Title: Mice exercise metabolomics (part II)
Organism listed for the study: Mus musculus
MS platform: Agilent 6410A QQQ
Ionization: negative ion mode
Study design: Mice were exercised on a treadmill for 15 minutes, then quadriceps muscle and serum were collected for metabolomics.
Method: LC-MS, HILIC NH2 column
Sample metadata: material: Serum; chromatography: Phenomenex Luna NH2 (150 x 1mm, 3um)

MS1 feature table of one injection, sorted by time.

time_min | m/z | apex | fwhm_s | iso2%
20.82 | 433.293 | 1.1e3 | 9 | -
20.82 | 289.909 | 1.1e3 | 9 | -
20.82 | 297.822 | 1.0e3 | 8 | -
20.82 | 880.025 | 8.5e2 | 19 | -
20.84 | 234.925 | 3.4e3 | 137 | -
20.84 | 287.914 | 2.2e3 | 12 | -
20.84 | 198.956 | 9.7e2 | 13 | -
20.85 | 248.975 | 1.6e3 | 55 | -
20.85 | 257.823 | 1.4e3 | 22 | -
20.85 | 132.939 | 9.8e2 | 14 | -
20.87 | 136.940 | 2.7e3 | 35 | -
20.87 | 209.936 | 1.7e3 | 15 | -
20.87 | 162.842 | 1.3e3 | 12 | -
20.87 | 155.949 | 9.1e2 | 11 | -
20.87 | 294.995 | 8.0e2 | 15 | -
20.89 | 336.904 | 3.2e3 | 11 | -
20.89 | 292.894 | 2.8e3 | 122 | -
20.89 | 325.025 | 1.3e3 | 20 | -
20.90 | 197.814 | 1.8e3 | 12 | -
20.90 | 283.270 | 1.4e3 | 10 | -
20.90 | 274.884 | 8.0e2 | 25 | -
20.92 | 174.955 | 1.9e3 | 15 | -
20.92 | 366.888 | 1.7e3 | 43 | -
20.92 | 297.828 | 1.0e3 | 20 | -
20.92 | 489.281 | 9.9e2 | 25 | -
20.92 | 433.299 | 8.5e2 | 4 | -
20.94 | 233.931 | 3.5e3 | 7 | -
20.94 | 503.282 | 1.2e3 | 30 | -
20.94 | 176.047 | 1.0e3 | 14 | -
20.95 | 312.912 | 2.7e3 | 16 | -
20.97 | 558.066 | 1.7e3 | 141 | -
20.99 | 261.063 | 9.2e2 | 16 | -
20.99 | 352.860 | 7.8e2 | 46 | -
21.00 | 132.941 | 1.1e3 | 16 | -
21.00 | 289.914 | 8.8e2 | 19 | -
21.00 | 299.827 | 8.7e2 | 13 | -
21.00 | 294.998 | 7.9e2 | 18 | -
21.02 | 710.267 | 1.2e3 | 13 | -
21.04 | 364.892 | 2.7e3 | 87 | -
21.04 | 199.809 | 9.4e2 | 18 | -
